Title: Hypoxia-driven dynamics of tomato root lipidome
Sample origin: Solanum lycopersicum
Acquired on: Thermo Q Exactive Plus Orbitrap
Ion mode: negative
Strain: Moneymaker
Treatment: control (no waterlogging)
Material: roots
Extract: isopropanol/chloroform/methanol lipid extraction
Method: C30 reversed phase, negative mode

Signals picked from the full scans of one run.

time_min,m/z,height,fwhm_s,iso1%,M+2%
20.11,134.8934,3.5e5,10,-,-
20.11,100.9245,2.9e5,11,-,-
20.11,136.8904,1.2e5,22,-,-
20.11,210.9159,1.0e5,27,-,-
20.11,160.9344,6.9e4,27,-,-
20.12,113.9249,5.0e5,25,-,-
20.12,133.9223,4.1e5,28,12,-
20.12,258.9008,3.9e5,24,-,-
20.12,117.9177,2.8e5,8,-,-
20.12,219.8782,2.2e5,30,7,-
20.12,112.9803,1.7e5,11,-,-
20.12,259.9007,8.8e4,22,-,-
20.12,115.9152,6.6e4,10,-,-
20.12,158.9676,6.4e4,27,-,-
20.14,142.9278,4.3e5,8,-,-
20.14,213.9102,1.9e5,27,-,-
20.14,113.0236,1.4e5,5,-,-
20.15,974.7223,7.2e4,8,58,-
20.18,870.6678,4.5e5,10,58,19
20.18,149.9357,3.7e5,11,-,-
20.18,112.9455,1.8e5,7,-,-
20.18,984.6449,8.9e4,7,58,-
20.18,938.6555,1.3e5,9,49,14
20.20,112.9803,1.7e5,11,-,-
20.21,557.4939,4.7e5,9,39,-
20.24,752.6024,9.9e4,14,51,-
20.29,117.9350,3.2e5,3,-,-
20.30,116.9196,4.3e5,3,-,-
20.30,684.6151,1.8e5,9,49,13
20.30,146.9223,1.1e5,16,-,-
20.34,117.9350,4.0e5,2,-,-
20.36,142.9278,2.3e5,3,-,-
20.36,113.0242,1.1e5,4,-,-
20.37,112.9802,1.6e5,20,-,-
20.38,112.9452,1.8e5,6,-,-
20.38,113.0220,1.0e5,4,-,-
20.39,134.8937,2.3e5,3,-,-
20.43,810.5925,3.5e5,8,60,24
20.43,160.9173,1.8e5,6,-,-
20.47,114.9327,3.0e5,33,-,-
20.47,117.9177,2.4e5,9,-,-
20.47,131.9144,2.3e5,11,-,-
20.47,160.9173,2.1e5,3,-,-
20.47,213.9102,1.8e5,22,14,-
20.47,145.9256,1.1e5,31,-,-
20.47,199.8504,1.0e5,19,-,-
20.47,118.9351,9.8e4,31,-,-
20.47,119.9230,9.1e4,21,-,-
20.47,144.9282,6.3e4,12,-,-
20.48,258.9008,4.3e5,18,-,-
20.48,134.8934,3.7e5,16,-,-
20.48,100.9245,2.7e5,6,-,-
20.48,216.8791,1.9e5,28,-,-
20.48,200.8582,1.6e5,21,-,-
20.48,112.9802,1.5e5,8,-,-
20.48,136.8904,1.1e5,24,-,-
20.48,336.8557,7.9e4,21,-,-
20.48,156.8938,7.3e4,30,-,-
20.48,902.6949,6.3e4,14,-,-
20.49,259.9007,1.0e5,17,-,-
20.49,342.8550,8.4e4,31,-,-
20.49,101.9227,7.8e4,29,-,-
20.50,160.9344,6.8e4,23,-,-
20.52,112.9802,1.8e5,12,-,-
20.52,134.9206,1.1e5,33,-,-
20.52,146.9265,1.0e5,30,-,-
20.53,142.9278,5.2e5,7,3,3
20.53,222.8777,3.5e5,28,-,-
20.53,160.9173,2.3e5,19,-,-
20.53,113.0230,2.1e5,16,-,-
20.53,303.8985,1.3e5,20,-,-
20.53,115.9594,6.7e4,11,-,-
20.53,214.9087,6.5e4,18,-,-
20.53,187.8880,6.3e4,23,-,-
20.54,113.9249,4.4e5,13,-,-
20.54,190.8875,9.9e4,30,-,-
20.55,131.9144,2.4e5,24,-,-
20.55,219.8782,2.3e5,28,-,-
20.55,224.8798,1.3e5,29,-,-
20.55,160.8916,7.8e4,14,-,-
20.55,115.9153,6.9e4,13,-,-
20.55,144.9165,6.3e4,11,-,-
20.56,113.9875,5.7e5,12,-,-
20.56,100.9245,2.7e5,16,-,-
20.56,117.9177,2.7e5,8,-,-
20.56,220.8770,2.3e5,29,-,-
20.56,146.9207,2.1e5,28,10,-
20.56,221.8783,1.4e5,23,-,-
20.56,218.8774,1.4e5,26,-,-
20.60,118.9245,4.0e5,3,-,-
20.61,156.9800,4.1e5,23,-,-
20.61,101.9323,2.5e5,33,-,-
20.61,912.6702,1.4e5,10,74,19
20.61,884.6391,1.4e5,9,59,18
20.63,160.8916,6.8e4,16,-,-
20.63,159.8928,6.3e4,31,-,-
20.66,145.0495,1.9e5,74,-,-
20.67,112.9802,1.7e5,13,-,-
20.70,142.9278,3.5e5,7,-,-
20.71,794.6131,5.5e5,11,48,15
20.71,840.6028,3.1e5,11,66,22
20.72,113.0232,2.1e5,8,-,-
20.72,680.6176,6.3e4,8,52,-
20.72,870.6232,5.3e5,13,55,-
20.73,239.0595,6.9e4,12,-,-
20.74,113.0232,1.8e5,2,-,-
20.75,112.9462,1.5e5,10,-,-
20.75,872.6294,9.6e4,11,-,-
20.76,112.9807,1.5e5,17,-,-
20.80,900.6702,4.2e5,11,53,-
20.80,142.9278,2.9e5,3,-,-
20.80,113.0226,2.0e5,5,-,-
20.80,112.9804,1.4e5,13,-,-
20.83,112.9448,1.8e5,5,-,-
20.83,100.9245,2.0e5,10,-,-
20.84,902.6767,7.9e4,9,24,-
20.85,138.0184,1.4e5,103,-,-
20.85,112.9800,1.6e5,8,-,-
20.86,112.9458,1.5e5,4,-,-
20.86,121.0281,1.2e5,426,-,-
20.88,884.6853,8.7e4,10,-,-
20.89,113.0234,2.1e5,5,-,-
20.92,881.6515,4.1e5,9,64,22
20.93,146.9223,1.2e5,36,-,-
20.93,843.6357,9.1e4,8,-,-
20.97,138.0184,1.4e5,6,-,-
20.97,117.9349,4.0e5,4,-,-
20.98,113.0228,1.8e5,1,-,-
21.00,112.9463,1.1e5,5,-,-
21.02,812.6173,2.6e5,9,45,16
21.02,855.6356,1.5e5,10,56,22
21.03,100.9245,1.7e5,4,-,-
21.04,698.6306,8.2e4,8,49,-
21.05,112.9801,1.4e5,10,-,-
21.09,113.0215,6.5e4,5,-,-
21.10,117.9177,2.3e5,10,-,-
21.10,113.0235,1.8e5,3,-,-
21.11,294.9503,9.2e4,21,-,-
21.12,158.9896,1.0e5,8,-,-
21.14,112.9874,1.9e5,30,-,-
21.15,112.9802,1.6e5,14,-,-
21.16,112.9449,1.7e5,10,-,-
21.17,825.6211,4.9e5,9,30,8
21.17,710.6309,1.4e5,9,-,-
21.17,778.6180,1.4e5,7,46,18
21.18,222.8777,2.7e5,17,-,-
21.18,100.9245,2.4e5,16,-,-
21.18,200.8582,1.2e5,17,-,-
21.18,190.8875,8.2e4,17,-,-
21.19,142.9278,3.6e5,6,-,-
21.19,571.5096,2.9e5,12,44,9
21.19,134.8934,2.5e5,16,-,-
21.19,220.8770,2.0e5,17,-,-
21.19,219.8781,1.9e5,15,-,-
21.19,136.8904,8.3e4,17,-,-
21.20,218.8774,1.0e5,19,-,-
21.20,160.8916,6.9e4,11,-,-
21.21,118.9228,4.2e5,17,-,-
21.21,112.9800,1.7e5,8,-,-
21.21,303.8985,9.9e4,15,26,-
21.21,101.9227,8.0e4,14,-,-
21.21,199.8504,7.9e4,14,-,-
21.22,156.9800,4.6e5,35,-,-
21.22,113.9249,4.4e5,22,-,-
21.22,258.9007,3.5e5,17,-,-
21.22,117.9177,2.5e5,12,-,-
21.22,113.0228,2.0e5,9,-,-
21.22,146.9207,1.9e5,17,8,-
21.22,216.8791,1.7e5,18,-,-
21.22,112.9808,1.4e5,5,-,-
21.22,224.8798,1.2e5,17,-,-
21.22,221.8783,1.2e5,17,-,-
21.22,102.9305,6.9e4,18,-,-
21.22,159.8928,6.9e4,17,-,-
21.24,142.9278,4.1e5,8,-,-
21.24,114.9327,2.8e5,9,-,-
21.24,336.8556,7.1e4,17,-,-
21.24,156.8938,6.2e4,18,-,-
21.25,259.9006,7.1e4,17,-,-
21.26,808.6289,1.0e5,10,-,-
21.29,271.0160,1.2e5,27,-,-
21.30,888.6701,1.3e5,9,46,-
21.30,197.9625,8.9e4,25,-,-
21.30,854.6187,6.9e4,17,-,-
21.31,158.9897,1.1e5,16,-,-
21.37,843.6358,2.8e5,11,59,20
21.37,146.9223,1.1e5,21,-,-
21.39,113.0237,1.5e5,5,-,-
21.41,814.6243,2.8e5,10,-,-
21.42,976.7378,8.5e4,12,63,27
21.43,112.9807,1.5e5,5,-,-
21.43,740.6413,9.9e4,16,47,-
21.45,112.9450,1.9e5,7,-,-
21.45,117.9177,1.8e5,8,-,-
21.46,112.9801,1.5e5,12,-,-
21.46,698.6308,6.4e4,8,-,-
21.51,117.9177,2.3e5,5,-,-
21.52,113.0227,2.1e5,4,-,-
21.52,112.9799,1.5e5,3,-,-
21.54,100.9245,2.8e5,21,-,-
21.54,146.9207,2.1e5,22,8,-
21.54,146.9265,1.1e5,24,-,-
21.54,916.7102,1.0e5,14,53,16
21.55,118.9228,4.7e5,12,-,-
21.55,142.9278,4.5e5,10,-,-
21.55,134.8934,3.4e5,18,-,-
21.55,258.9008,2.9e5,24,-,-
21.55,136.8904,1.1e5,24,-,-
21.55,200.8582,1.0e5,24,-,-
21.57,112.9803,1.5e5,6,-,-
21.58,117.9177,2.1e5,2,-,-
21.59,113.0232,1.9e5,4,-,-
21.60,114.9327,2.7e5,30,-,-
21.60,112.9803,1.7e5,8,-,-
21.60,727.6210,8.1e4,10,-,-
21.60,810.5559,7.2e4,7,62,29
21.61,131.9144,2.2e5,10,-,-
21.61,664.6227,8.5e4,5,-,-
21.62,113.9249,4.0e5,24,-,-
21.62,160.9173,2.2e5,25,-,-
21.62,158.9897,1.1e5,18,-,-
21.62,101.9400,9.9e4,31,-,-
21.62,158.9676,6.5e4,20,-,-
21.64,898.6546,2.1e5,10,56,20
21.64,103.0386,1.4e5,169,-,-
21.69,869.6515,7.4e4,8,49,24
21.72,113.0236,1.6e5,3,-,-
21.74,149.9357,4.0e5,93,4,-
21.74,881.6515,2.1e5,9,60,20
21.75,101.9227,7.1e4,9,-,-
21.76,261.9141,9.3e4,56,-,-
21.76,294.9503,6.2e4,11,-,-
21.77,117.9177,2.4e5,8,-,-
21.77,100.9245,2.4e5,5,-,-
21.77,112.9800,1.8e5,7,-,-
21.80,142.9278,3.8e5,11,-,-
21.82,113.0237,1.7e5,3,-,-
21.84,112.9803,1.9e5,15,-,-
21.85,113.0227,2.0e5,3,-,-
21.86,800.6178,2.0e5,10,54,16
21.86,158.9898,1.1e5,13,-,-
21.87,808.6288,1.0e5,8,-,-
21.88,112.9808,2.0e5,7,-,-
21.88,112.9448,2.0e5,14,-,-
21.88,112.9883,2.0e5,301,-,-
21.88,146.9223,1.3e5,30,-,-
21.88,740.6415,7.6e4,9,-,-
21.88,299.9191,6.3e4,36,-,-
21.89,145.0495,1.8e5,24,-,-
21.89,180.9723,7.1e4,54,-,-
21.90,239.0595,7.8e4,10,-,-
21.91,116.9197,4.8e5,3,-,-
21.91,113.0229,2.1e5,4,-,-
21.92,248.9603,2.0e5,42,6,-
21.93,116.9195,5.1e5,3,-,-
21.95,916.6925,1.4e5,10,24,-
21.95,131.0337,9.6e4,84,-,-
21.96,113.0233,2.3e5,2,-,-
21.97,114.9885,1.3e5,51,-,-
22.00,112.9803,2.1e5,12,-,-
22.01,112.9895,8.0e4,80,-,-
22.06,112.9456,1.9e5,5,-,-
22.09,113.9875,5.7e5,3,-,-
22.10,895.6671,8.7e4,9,61,-
22.10,826.6329,7.0e4,11,-,-
22.12,112.9458,1.6e5,5,-,-
22.14,113.9875,5.6e5,3,-,-
22.14,113.0229,1.9e5,9,-,-
22.14,112.9808,1.8e5,4,-,-
22.14,112.9805,1.8e5,17,-,-
22.14,158.9898,1.2e5,22,-,-
22.14,101.9400,1.1e5,17,-,-
22.14,137.0232,9.3e4,102,-,-
22.15,113.9249,3.8e5,11,-,-
22.15,160.9782,9.5e4,19,-,-
22.16,694.6357,2.0e5,8,47,-
22.16,117.9177,2.6e5,9,-,-
22.16,224.8798,1.2e5,19,-,-
22.16,762.6231,6.9e4,6,41,-
22.18,131.9144,2.3e5,17,-,-
22.18,145.0495,1.8e5,23,-,-
22.18,342.8550,6.6e4,53,-,-
22.19,114.9327,2.6e5,16,-,-
22.19,220.8770,2.2e5,19,-,-
22.19,176.9123,7.9e4,10,-,-
22.19,160.8916,7.0e4,20,-,-
22.19,115.9236,6.7e4,18,-,-
22.20,134.8934,3.4e5,15,-,-
22.20,146.9207,1.9e5,13,7,-
22.20,130.9277,1.8e5,16,-,-
22.20,218.8774,1.2e5,20,-,-
22.20,136.8904,1.0e5,12,-,-
22.20,118.9351,9.8e4,16,-,-
22.20,259.9006,8.0e4,14,-,-
22.20,159.8928,7.3e4,18,-,-
22.20,160.9900,6.4e4,16,-,-
22.20,156.8938,6.4e4,20,-,-
22.20,115.9154,6.3e4,13,-,-
22.22,142.9278,4.8e5,17,-,-
22.22,156.9800,4.7e5,19,-,-
22.22,113.9249,4.7e5,7,-,-
22.22,118.9228,4.5e5,6,-,-
22.22,258.9008,3.9e5,12,-,-
22.22,133.9223,3.8e5,19,12,-
22.22,222.8777,3.1e5,20,-,-
22.22,160.9173,2.3e5,17,-,-
22.22,219.8782,2.1e5,18,-,-
22.22,216.8791,1.8e5,19,-,-
22.22,213.9102,1.8e5,19,15,-
22.22,112.9449,1.7e5,7,-,-
22.22,200.8582,1.5e5,11,-,-
22.22,221.8783,1.1e5,20,-,-
22.22,145.9256,1.0e5,16,-,-
22.22,210.9159,9.2e4,20,-,-
22.22,162.8924,8.9e4,51,-,-
22.22,190.8875,8.3e4,20,-,-
22.22,102.9305,7.8e4,15,-,-
22.22,336.8556,7.3e4,16,-,-
22.22,101.9227,7.2e4,20,-,-
22.22,115.8786,6.7e4,8,-,-
22.22,158.9675,6.3e4,17,-,-
22.24,101.9323,2.7e5,17,-,-
22.24,838.6299,2.0e5,7,47,18
22.24,792.6337,1.7e5,6,37,11
22.24,138.0184,1.5e5,72,-,-
22.24,303.8985,7.8e4,20,26,-
22.25,724.6464,2.7e5,6,58,11
22.25,294.9503,7.2e4,21,-,-
22.27,113.0235,1.4e5,4,-,-
22.28,113.9875,4.4e5,8,-,-
22.28,112.9458,1.1e5,5,-,-
22.30,112.9802,9.3e4,5,-,-
22.31,112.9806,7.8e4,4,-,-
22.32,228.9054,1.2e5,24,-,-
22.33,112.9445,7.2e4,4,-,-
22.33,113.0223,1.0e5,4,-,-
22.35,145.0494,1.6e5,6,-,-
22.35,112.9800,6.9e4,8,-,-
22.40,112.9455,6.9e4,3,-,-
22.41,113.0226,9.4e4,3,-,-
22.43,883.6671,1.7e5,10,59,21
22.43,112.9462,6.6e4,2,-,-
22.47,112.9803,7.5e4,7,-,-
22.49,113.9875,2.8e5,5,-,-
22.51,100.9321,3.1e5,4,-,-
22.52,116.9195,2.1e5,5,-,-
22.52,829.6430,9.8e4,8,14,-
22.53,113.0222,8.3e4,3,6,-
22.54,117.9350,1.9e5,5,-,-
22.55,142.9278,1.3e5,5,-,-
22.58,112.9799,1.5e5,7,-,-
22.58,112.9452,1.4e5,3,-,-
22.59,113.9875,4.5e5,7,-,-
22.59,712.6464,1.9e5,8,55,14
22.60,780.6336,1.1e5,6,41,12
22.62,137.0232,8.1e4,11,-,-
22.62,294.9503,6.8e4,28,-,-
22.63,142.9278,3.1e5,5,-,-
22.63,117.9177,1.9e5,6,-,-
22.63,113.0239,1.3e5,9,-,-
22.67,114.9327,2.6e5,7,-,-
22.68,142.9278,3.6e5,2,-,-
22.68,159.9778,2.7e5,28,-,-
22.68,115.9234,6.7e4,18,-,-
22.69,160.8915,6.8e4,9,-,-
22.69,131.9144,2.1e5,9,-,-
22.71,113.9875,5.4e5,6,-,-
22.71,113.0228,2.0e5,11,-,-
22.72,115.9591,6.5e4,10,-,-
22.73,724.6464,5.6e5,9,47,13
22.73,113.9875,5.5e5,4,-,-
22.73,149.9357,4.4e5,62,-,-
22.73,792.6337,2.3e5,8,45,-
22.73,838.6234,1.5e5,9,51,22
22.73,173.9253,9.3e4,29,-,-
22.74,112.9458,1.7e5,12,-,-
22.75,160.9782,1.0e5,27,-,-
22.76,160.9728,2.6e5,27,-,-
22.76,112.9801,1.7e5,21,-,-
22.76,145.9256,1.2e5,26,-,-
22.76,871.6667,9.4e4,7,56,21
22.76,159.8928,7.2e4,25,-,-
22.77,136.8904,1.3e5,23,-,-
22.78,133.9223,4.1e5,27,-,-
22.78,145.9301,2.8e5,28,-,-
22.78,146.9207,2.3e5,23,8,-
22.78,256.9062,6.3e4,16,-,-
22.80,156.9800,4.6e5,17,4,-
22.80,138.0184,1.5e5,59,11,-
22.80,221.8783,1.4e5,23,-,-
22.80,224.8798,1.3e5,24,-,-
22.80,334.8546,7.2e4,21,-,-
22.81,113.9875,5.0e5,3,-,-
22.81,113.9248,4.5e5,15,-,-
22.81,213.9101,2.0e5,27,14,-
22.81,101.9400,9.8e4,26,-,-
22.81,187.8880,7.4e4,24,-,-
22.82,142.9278,4.7e5,11,-,-
22.82,222.8777,3.3e5,23,-,-
22.82,101.9323,2.7e5,25,-,-
